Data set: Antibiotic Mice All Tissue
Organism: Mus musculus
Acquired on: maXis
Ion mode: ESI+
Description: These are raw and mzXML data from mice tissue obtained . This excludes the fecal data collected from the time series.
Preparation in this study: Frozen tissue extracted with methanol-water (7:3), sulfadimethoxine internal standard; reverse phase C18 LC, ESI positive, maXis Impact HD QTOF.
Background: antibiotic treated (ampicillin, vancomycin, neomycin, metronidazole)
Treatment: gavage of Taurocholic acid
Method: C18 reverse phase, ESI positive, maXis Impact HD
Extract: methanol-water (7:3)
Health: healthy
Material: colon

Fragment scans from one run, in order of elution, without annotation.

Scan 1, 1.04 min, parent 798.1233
- High, 40-100%: 160.0752
- Mid, 10-40%: 177.1015, 161.0800
- Low, 0-10%: 622.0246

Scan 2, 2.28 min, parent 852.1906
- High, 40-100%: 231.1691
- Mid, 10-40%: 622.0300, 204.0887, 229.1573, 86.0968
- Low, 0-10%: 231.1344, 168.0687, 185.1642, 232.1742, 623.0280, 87.0982

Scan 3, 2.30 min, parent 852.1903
- High, 40-100%: 231.1699, 622.0267
- Mid, 10-40%: 229.1561, 232.1761, 116.0720, 204.0901
- Low, 0-10%: 86.0974, 274.0951, 292.1013, 185.1661, 366.1394, 233.1442, 505.2213, 275.1371, 97.0283, 211.0611, 603.1830, 850.4683

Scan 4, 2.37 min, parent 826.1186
- High, 40-100%: 622.0309, 188.0707
- Mid, 10-40%: 205.0970, 623.0399
- Low, 0-10%: 621.9644

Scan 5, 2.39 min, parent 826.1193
- High, 40-100%: 622.0295, 188.0718
- Mid, 10-40%: 205.0973, 623.0327
- Low, 0-10%: 189.0741, 206.0988

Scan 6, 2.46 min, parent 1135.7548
- High, 40-100%: 366.1389, 292.1040, 274.0929, 204.0869, 657.2347
- Mid, 10-40%: 658.2321, 454.1512, 167.0364, 275.0936
- Low, 0-10%: 657.1658, 1077.4259, 368.1440, 860.3210, 293.1073, 367.1424, 168.0588, 931.3648, 358.1812, 528.1962, 316.0915, 910.3090, 659.2457

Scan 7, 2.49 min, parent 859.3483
- High, 40-100%: 204.0860, 163.0614, 366.1390
- Mid, 10-40%: 704.3463, 274.0898, 173.0906, 528.1963, 532.2634, 205.0920, 705.3471, 145.0492, 274.1413, 325.1136, 367.1376, 168.0684, 690.2493, 127.0394, 126.0568
- Low, 0-10%: 206.0884, 314.0837, 138.0605, 436.2251

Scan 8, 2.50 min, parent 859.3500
- High, 40-100%: 204.0853, 704.3499, 163.0605
- Mid, 10-40%: 366.1367, 173.0926, 705.3549, 528.1960, 325.1112, 186.0760
- Low, 0-10%: 168.0672, 690.2485, 367.1483, 274.0924, 454.2097, 274.1378, 852.3192, 205.0929, 532.2557, 145.0476, 138.0570, 454.2354, 165.0645

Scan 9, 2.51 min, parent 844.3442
- High, 40-100%: 204.0857
- Mid, 10-40%: 704.3462, 173.0931, 163.0596, 366.1449, 145.0482, 186.0757, 205.0842, 705.3625, 274.1422
- Low, 0-10%: 532.2668, 366.1121, 501.2649, 690.2387, 528.1953, 454.2318, 325.1167, 168.0625, 138.0525, 529.2081, 259.0834, 431.2170

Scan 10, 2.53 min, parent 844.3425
- High, 40-100%: 204.0874, 704.3430
- Mid, 10-40%: 163.0583, 366.1414, 173.0914, 705.3434, 325.1169, 431.2169, 528.1860
- Low, 0-10%: 690.2293, 168.0652, 241.0689, 501.2660, 164.0630, 205.0917, 274.1335, 145.0477, 706.3540, 146.0519, 186.0670, 295.0939, 530.1998

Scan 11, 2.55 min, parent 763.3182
- High, 40-100%: 204.0860
- Mid, 10-40%: 163.0596, 704.3505, 173.0914, 366.1398, 705.3507, 532.2606, 168.0645, 138.0576, 274.1400, 186.0754
- Low, 0-10%: 126.0566, 431.2133, 528.1955, 205.0867, 145.0526, 295.1042, 206.0924, 241.0691, 501.2664, 760.4460, 329.1761

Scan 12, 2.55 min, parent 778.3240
- High, 40-100%: 204.0867
- Mid, 10-40%: 704.3412, 163.0595, 366.1439, 173.0916, 705.3444, 205.0891
- Low, 0-10%: 186.0731, 274.1359, 532.2620, 138.0525, 501.2800, 126.0567, 528.1987, 535.2403, 145.0500, 454.7173, 168.0664, 502.2681, 431.2180, 325.1152

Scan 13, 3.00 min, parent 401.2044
- High, 40-100%: 110.0724
- Mid, 10-40%: 216.0467, 156.0755, 116.0700, 244.1654, 136.0791, 86.0975, 354.2015, 244.0483, 227.0989, 129.1042, 184.0713, 96.0799, 199.1100, 181.1324, 217.0497
- Low, 0-10%: 355.2060, 111.0705, 213.0691, 184.0479, 224.1003, 209.1086

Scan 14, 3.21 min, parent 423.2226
- High, 40-100%: 120.0797, 123.0564, 236.1348
- Mid, 10-40%: 208.1424, 129.1012, 243.1313, 267.1361, 173.0937, 187.1399, 245.0791, 249.1042, 213.1251, 258.1472, 86.0990, 237.1417, 214.1243, 147.1147, 152.0738
- Low, 0-10%: 244.1630, 189.1268, 332.1963, 275.1238

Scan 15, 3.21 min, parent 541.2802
- High, 40-100%: 187.1449, 310.1763
- Mid, 10-40%: 215.1395, 480.1679, 188.1494, 213.1223
- Low, 0-10%: 275.1678, 244.1744, 173.1319, 217.1176, 143.1155, 496.3251, 156.0781, 257.1660, 532.2729, 203.0671, 481.1664, 110.0726, 185.1279, 263.1429, 322.0719, 177.0564

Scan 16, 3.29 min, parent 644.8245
- High, 40-100%: 214.1182
- Mid, 10-40%: 285.1554, 232.1402, 400.1847, 512.1979, 529.2240, 602.3224, 628.2924, 430.1612, 197.0887, 316.1112, 416.2594, 383.1590, 186.0892
- Low, 0-10%: 501.2357, 186.1255, 583.2839, 530.2360, 345.2250, 169.0986, 611.2634, 511.2215

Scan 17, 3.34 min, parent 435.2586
- High, 40-100%: 185.1656, 227.1022, 199.1088
- Mid, 10-40%: 204.1322, 86.0975, 318.1772, 129.1031, 340.1888, 431.2554, 213.1584, 283.1364, 186.1648, 215.1374, 301.1520, 203.1214
- Low, 0-10%: 225.1228, 414.2315, 120.0818, 130.0841, 329.1750, 285.1577, 243.1337

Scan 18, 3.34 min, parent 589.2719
- High, 40-100%: 157.1349, 185.1293
- Mid, 10-40%: 284.2011, 186.1343, 587.1377, 589.2791, 86.0969
- Low, 0-10%: 185.1674, 158.1346, 213.1573, 385.2107, 310.1801, 569.1287, 245.1456, 272.1247, 227.1291, 126.0572, 130.0865, 285.2015

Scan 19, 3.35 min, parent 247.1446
- High, 40-100%: 155.1172, 225.0900, 112.1108, 146.0361, 119.0483
- Mid, 10-40%: 120.0568, 117.0346, 91.0551, 147.0430, 145.0273, 156.1217, 129.1395, 135.0406, 195.0786, 132.0402, 237.0867
- Low, 0-10%: 118.0421, 107.0546, 84.0792, 226.0927, 223.0752, 163.0395

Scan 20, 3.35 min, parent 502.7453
- High, 40-100%: 235.1079, 183.1476
- Mid, 10-40%: 371.6976, 175.1176, 211.1448, 120.0783, 185.0970, 175.0850, 213.0836, 263.1029, 461.2151, 147.0730, 301.1167, 207.0612
- Low, 0-10%: 372.1838, 157.1349, 286.1289, 236.1170, 177.0562, 218.0923, 201.1199, 330.1385

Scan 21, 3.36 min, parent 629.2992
- High, 40-100%: 213.1246
- Mid, 10-40%: 215.1356, 214.1255, 116.0711, 197.1356, 428.1836, 136.0765, 310.1805
- Low, 0-10%: 101.0680, 285.1502, 539.2354, 462.2450, 272.1699, 230.1220, 177.0529, 613.2698, 424.2332, 120.0776, 416.2254, 627.2988, 218.1180, 187.1075

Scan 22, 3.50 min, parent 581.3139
- High, 40-100%: 215.1390
- Mid, 10-40%: 563.2850, 326.1714, 243.1323, 397.2096, 379.2014, 197.1293, 173.0913, 145.0961, 216.1435, 308.1625, 564.2894
- Low, 0-10%: 225.1237, 351.2020, 415.2164, 344.1803, 286.1737, 510.2986, 327.1768, 147.1114, 357.2126, 268.1318

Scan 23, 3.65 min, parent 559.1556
- High, 40-100%: 162.0552, 190.0496
- Mid, 10-40%: 208.0599, 163.0584
- Low, 0-10%: 110.0723, 191.0523, 209.0625, 177.0527, 160.0785, 146.0614, 255.1429, 229.1537, 109.0289

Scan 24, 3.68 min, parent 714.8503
- High, 40-100%: 229.1555
- Mid, 10-40%: 213.1585, 230.1568, 185.1654
- Low, 0-10%: 231.1131, 177.0551, 86.0980

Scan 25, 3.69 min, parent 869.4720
- High, 40-100%: 683.3724, 570.2883, 553.2579, 684.3798
- Mid, 10-40%: 666.3467, 638.3490, 542.2932, 571.2963, 187.1093, 598.3555, 667.3465, 655.3814, 869.4838, 457.2051, 228.1323, 525.2701, 442.2247, 300.1913, 554.2614, 258.1077, 580.3406, 612.3347

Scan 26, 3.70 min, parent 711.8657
- High, 40-100%: 229.1548
- Mid, 10-40%: 185.1648, 213.1583, 230.1599
- Low, 0-10%: 334.0943, 208.0583, 187.1102, 316.0769, 207.0634, 162.0574, 335.0964, 646.2640, 183.1513, 213.1125, 186.1600, 328.1892

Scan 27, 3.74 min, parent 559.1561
- High, 40-100%: 162.0559, 177.0551
- Mid, 10-40%: 213.1283, 147.0432, 190.0495, 110.0684, 86.0978, 136.0742, 147.1120, 85.0300, 154.1581, 272.1751, 254.1586
- Low, 0-10%: 109.0260, 145.0283, 271.1681, 120.0823, 129.0686, 315.1553, 163.0477, 218.1150, 159.1158

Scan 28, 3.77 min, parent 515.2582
- High, 40-100%: 251.1211
- Mid, 10-40%: 446.2593, 206.1008, 120.0817, 279.1170, 248.1607, 252.1267, 187.1078, 104.0537, 136.0751, 288.1331
- Low, 0-10%: 263.1382, 253.1173, 132.0782, 229.1035, 428.2549, 285.1593, 282.1454, 143.1166, 207.0999, 199.1090, 184.0759

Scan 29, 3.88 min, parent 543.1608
- High, 40-100%: 146.0599
- Mid, 10-40%: 174.0551, 162.0540, 192.0643, 177.0514, 147.0651
- Low, 0-10%: 201.1160, 208.0594, 190.0528, 159.0922, 110.0722, 120.0810, 248.1309, 187.1069, 129.1017, 86.0965, 340.1795, 539.3198, 239.1752, 144.0448, 185.1728, 211.1402

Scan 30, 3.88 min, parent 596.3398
- High, 40-100%: 296.1992, 314.2064, 201.1240, 86.0965
- Mid, 10-40%: 301.0717, 297.1994, 173.1273, 227.1774, 427.2867, 177.0536, 459.2672, 136.0785, 199.1842, 396.1794, 215.1407, 263.1360, 426.2045, 511.2612, 203.1005, 207.0704, 188.0705, 444.2193

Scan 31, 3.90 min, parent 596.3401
- High, 40-100%: 296.1973, 314.2095, 187.1447, 301.0689, 427.2897
- Mid, 10-40%: 315.2057, 459.2607, 263.1384, 201.1247, 173.1273, 215.1367, 390.2476, 346.1740, 227.1771, 202.1283, 129.1017, 177.0553, 200.1396, 244.1679, 221.1219, 208.0750, 297.1986

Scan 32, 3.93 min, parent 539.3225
- High, 40-100%: 146.0603
- Mid, 10-40%: 191.0714, 147.0431, 162.0559, 129.1373, 319.2013, 215.1395, 110.0710, 539.3245, 177.0572, 204.1026, 120.0817, 248.1286, 174.0526, 192.0679, 109.0321, 169.0964, 129.1006, 175.1183
- Low, 0-10%: 247.1437, 100.0768, 228.0625

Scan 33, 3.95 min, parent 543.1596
- High, 40-100%: 146.0591
- Mid, 10-40%: 174.0540, 192.0642, 162.0546, 190.0516, 147.0648, 120.0828
- Low, 0-10%: 463.1832, 147.0437, 86.0956, 129.1411, 226.1571, 130.0718, 208.0628, 205.1024, 175.0560, 102.0554, 177.0535, 300.0893, 191.0620, 288.1317, 129.1037

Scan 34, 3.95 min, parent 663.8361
- High, 40-100%: 229.1557
- Mid, 10-40%: 203.1237, 263.1419, 203.1076, 177.0559, 215.1374, 230.1570, 190.0527, 204.0948
- Low, 0-10%: 401.1501, 162.0549, 207.0618, 622.0291, 369.1883, 187.1440, 310.1846, 104.0525, 211.1396, 320.1188, 231.1186, 340.2006, 346.1395

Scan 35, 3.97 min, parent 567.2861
- High, 40-100%: 136.0757, 265.1185, 437.2497, 293.1139
- Mid, 10-40%: 235.1181, 340.1997, 350.1347, 438.2517, 266.1229, 550.3349
- Low, 0-10%: 292.1301, 137.0783, 177.0578, 236.1258, 419.2472, 294.1145, 565.1436, 193.0999, 350.1831, 332.1270, 86.0953, 207.1256

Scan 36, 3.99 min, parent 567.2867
- High, 40-100%: 136.0762, 265.1168, 437.2522
- Mid, 10-40%: 293.1128, 235.1183, 266.1217, 350.1345, 340.2005, 438.2499, 193.0953
- Low, 0-10%: 221.0943, 292.1294, 419.2460, 137.0825, 147.0426, 120.0825, 306.1571, 550.3385, 102.0543, 202.0852, 294.1141, 304.1256

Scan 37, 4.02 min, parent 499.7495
- High, 40-100%: 201.1239
- Mid, 10-40%: 116.0686, 229.1569, 177.0601, 229.1221, 173.1342, 183.1140, 156.1037, 215.1407, 136.0753, 192.0724, 120.0785, 105.0710, 230.1232, 278.1577, 202.1069
- Low, 0-10%: 380.1385, 129.1036, 263.1396, 305.2104, 352.1649, 153.0946

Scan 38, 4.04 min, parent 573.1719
- High, 40-100%: 162.0549, 190.0502
- Mid, 10-40%: 207.0658, 175.0392, 222.0747, 208.0612
- Low, 0-10%: 204.0666, 163.0567, 91.0579, 215.1348, 213.0882, 263.1303, 294.1467, 109.0280, 394.1688, 185.0934, 120.0802, 211.1501, 284.1215, 158.0904, 188.0711, 201.1236

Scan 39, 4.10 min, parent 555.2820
- High, 40-100%: 136.0399, 265.1534
- Mid, 10-40%: 249.1249, 185.0908, 213.0927, 201.0813
- Low, 0-10%: 511.2488, 249.1630, 129.1002, 137.0437, 221.1255, 261.1658, 102.0527, 312.1581, 181.0510, 186.0952, 237.1420, 263.1505, 311.1750, 130.0522, 283.1216, 190.1075

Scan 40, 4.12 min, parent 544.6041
- High, 40-100%: 291.1699, 319.1644, 178.0840
- Mid, 10-40%: 235.1070, 229.1573, 432.2527, 320.1683
- Low, 0-10%: 116.0693, 245.1624, 177.0591, 233.1616, 292.1572, 120.0773, 236.1161, 130.0634, 209.1321, 304.1118, 401.1606, 263.0881, 190.0499, 231.0924, 213.1226

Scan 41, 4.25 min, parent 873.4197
- High, 40-100%: 572.2193, 643.2578, 501.1821
- Mid, 10-40%: 388.0970, 573.2202, 86.0978, 644.2556, 473.1803, 207.0650, 177.0533, 502.1808, 756.3457
- Low, 0-10%: 389.1063, 185.1269, 480.2784, 192.0693, 574.2189, 474.1903, 757.3475, 256.1642, 273.0652, 190.0493

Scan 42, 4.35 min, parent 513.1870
- High, 40-100%: 177.0549
- Mid, 10-40%: 145.0262, 337.2553, 462.2730
- Low, 0-10%: 178.0601, 319.2408, 227.1437, 117.0364, 126.0192, 120.0826, 171.1138, 213.1658, 231.1712, 149.0624

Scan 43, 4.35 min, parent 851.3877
- High, 40-100%: 177.0541, 265.1555, 411.1911, 441.2019
- Mid, 10-40%: 235.1420, 442.2111, 147.0453, 207.0679, 266.1563, 291.1382
- Low, 0-10%: 412.1943, 162.0554, 178.0571, 261.1225

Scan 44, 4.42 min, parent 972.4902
- High, 40-100%: 643.2568, 756.3431, 572.2232, 501.1819, 757.3429
- Mid, 10-40%: 644.2643, 855.4220, 388.1025, 208.0607, 352.1005, 207.0610, 573.2289, 512.2668, 177.0533, 192.0659, 190.0497, 645.2634, 336.1042, 473.1888, 414.2021
- Low, 0-10%: 317.2189, 463.2714

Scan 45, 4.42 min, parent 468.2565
- High, 40-100%: 156.0778, 136.0754
- Mid, 10-40%: 221.0925, 235.1169, 265.1205, 193.0955, 292.1297, 466.2944, 110.0704, 177.0558, 175.1156, 215.1359, 204.1029
- Low, 0-10%: 422.2976, 120.0486, 209.0943, 147.1151, 202.0795, 294.1608, 450.2897, 137.0775, 147.0513

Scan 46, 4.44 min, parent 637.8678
- High, 40-100%: 227.1745, 199.1795, 326.2422
- Mid, 10-40%: 425.3128, 199.1499, 235.1057, 213.1198, 244.1666, 327.2467
- Low, 0-10%: 362.2078, 200.1815, 120.0777, 185.1619, 475.2798, 228.1784, 426.3149, 116.0701, 588.3837, 207.1146, 312.2304, 637.8693, 173.0947

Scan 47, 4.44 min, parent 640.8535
- High, 40-100%: 227.1758, 199.1794, 326.2439
- Mid, 10-40%: 228.1751, 207.1149, 199.1507, 244.1650, 489.3095, 425.3124, 364.1512, 147.0427, 235.1069, 171.1509, 207.0727, 213.1235, 414.2029
- Low, 0-10%: 263.1440, 208.1178, 229.1587, 397.3233, 327.2476, 129.1003

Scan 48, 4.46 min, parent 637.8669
- High, 40-100%: 227.1741, 199.1807, 326.2438
- Mid, 10-40%: 228.1780, 327.2505, 425.3076, 171.1475, 397.3165, 199.1458
- Low, 0-10%: 207.0651, 312.2276, 235.1068, 489.3111, 200.1830, 136.0725, 426.3119, 362.2152, 588.3737, 175.1201, 229.1808, 213.1582, 207.1139

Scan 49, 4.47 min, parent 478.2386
- High, 40-100%: 476.3604
- Mid, 10-40%: 129.1016, 144.1029
- Low, 0-10%: 137.1341, 215.1440, 147.1131, 197.1313, 279.2274, 157.1211, 261.2234, 265.1445, 104.0495, 476.2977, 283.1686, 178.0552, 120.0780, 464.2436

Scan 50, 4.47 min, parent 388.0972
- High, 40-100%: 228.0481
- Mid, 10-40%: 144.0796, 120.0789, 229.0507, 147.0433, 194.0596
- Low, 0-10%: 147.0826, 185.1082, 119.0516, 230.0503, 145.0795, 228.0090, 148.0572, 117.0338, 199.1516, 166.0713, 182.0645, 280.0618, 174.0514, 240.1029, 201.0577, 245.0524

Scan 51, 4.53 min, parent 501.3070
- High, 40-100%: 245.1641, 217.1691
- Mid, 10-40%: 273.1618, 98.0961, 134.0953, 132.0785, 246.1686
- Low, 0-10%: 229.1564, 218.1744, 274.1663, 116.0755, 123.1208, 86.0982, 187.1425, 135.0979, 173.0950, 129.0955, 117.0685, 356.2262, 151.1063, 253.2028, 205.1257

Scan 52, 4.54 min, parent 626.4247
- High, 40-100%: 623.0351
- Mid, 10-40%: 624.0386, 227.1682, 541.0149, 540.0024, 608.4067, 216.1423, 177.0575, 261.1478, 626.4228, 116.0688, 215.1412, 245.1299, 86.0949, 120.0635, 141.0960, 181.0546
- Low, 0-10%: 207.0649, 298.2131, 311.9539, 478.9792, 149.0603

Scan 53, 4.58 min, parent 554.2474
- High, 40-100%: 554.2456
- Mid, 10-40%: 536.2325
- Low, 0-10%: 129.1012, 520.2699, 213.0922, 537.2498, 130.0840, 136.0783, 441.2011, 251.1031, 296.1793, 474.2170, 345.2047, 87.0579, 382.2084, 220.1342, 184.0746, 242.1495, 525.3467, 120.0791, 231.0703, 263.0999

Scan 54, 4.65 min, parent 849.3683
- High, 40-100%: 177.0531, 439.1904
- Mid, 10-40%: 585.2184, 323.0945, 411.1887, 615.2307, 147.0414, 326.2290, 586.2299, 208.0636, 440.1794, 437.1676, 308.2211, 178.0555
- Low, 0-10%: 116.0694, 136.0779, 148.0475, 616.2282, 367.1826, 587.2326, 207.0669, 324.0913

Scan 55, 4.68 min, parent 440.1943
- High, 40-100%: 177.0541
- Mid, 10-40%: 145.0278, 178.0563, 323.0929
- Low, 0-10%: 265.1513, 319.1901, 177.0167, 310.7832, 440.1919, 422.1597, 298.0940

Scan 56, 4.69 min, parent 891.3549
- High, 40-100%: 177.0542, 291.1379
- Mid, 10-40%: 292.1309, 579.1832, 167.0630, 439.1856, 415.1382, 181.0487, 609.1977, 136.0747, 416.1420
- Low, 0-10%: 215.1359, 178.0584, 381.1371, 387.1404, 185.1284, 565.2127, 439.2542, 233.0729, 591.1941, 162.0551, 251.0943

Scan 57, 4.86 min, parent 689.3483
- High, 40-100%: 192.0663
- Mid, 10-40%: 174.0549, 146.0613, 480.2803, 462.2664, 193.0692, 337.2497
- Low, 0-10%: 263.1438, 200.1439, 463.2652, 129.1035, 481.2783, 147.0648, 162.0516, 185.1343, 189.1686, 227.1010, 255.2111, 120.0846, 450.2676, 177.0657, 276.1310

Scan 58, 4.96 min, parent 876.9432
- High, 40-100%: 615.2355, 291.1333, 265.1576, 589.2486, 177.0534, 703.3276, 704.3603
- Mid, 10-40%: 616.2307, 464.2956, 217.1179, 292.1409, 482.2930, 440.1963, 439.1866, 590.2540, 325.1084, 208.0598, 401.1484, 590.2969, 858.3505, 413.2114, 276.1220

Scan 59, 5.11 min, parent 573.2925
- High, 40-100%: 283.1640
- Mid, 10-40%: 170.0855, 172.0964, 284.1705, 263.1369, 116.0741, 120.0830
- Low, 0-10%: 171.0867, 154.0504, 311.1550, 177.0573, 110.0693, 145.0313, 239.1338, 159.1184, 117.0720, 151.0775, 199.1051, 312.1577, 529.2407, 257.1043, 206.1156

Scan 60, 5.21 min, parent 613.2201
- High, 40-100%: 177.0544
- Mid, 10-40%: 145.0256, 437.1703, 428.1970, 178.0543, 420.1451, 183.1116, 185.0904, 237.1212, 416.3238
- Low, 0-10%: 254.1115, 247.0715, 379.2993, 184.0799, 607.1636, 189.1635, 341.1783, 361.2224, 189.0897, 464.3128, 270.1901, 185.1281
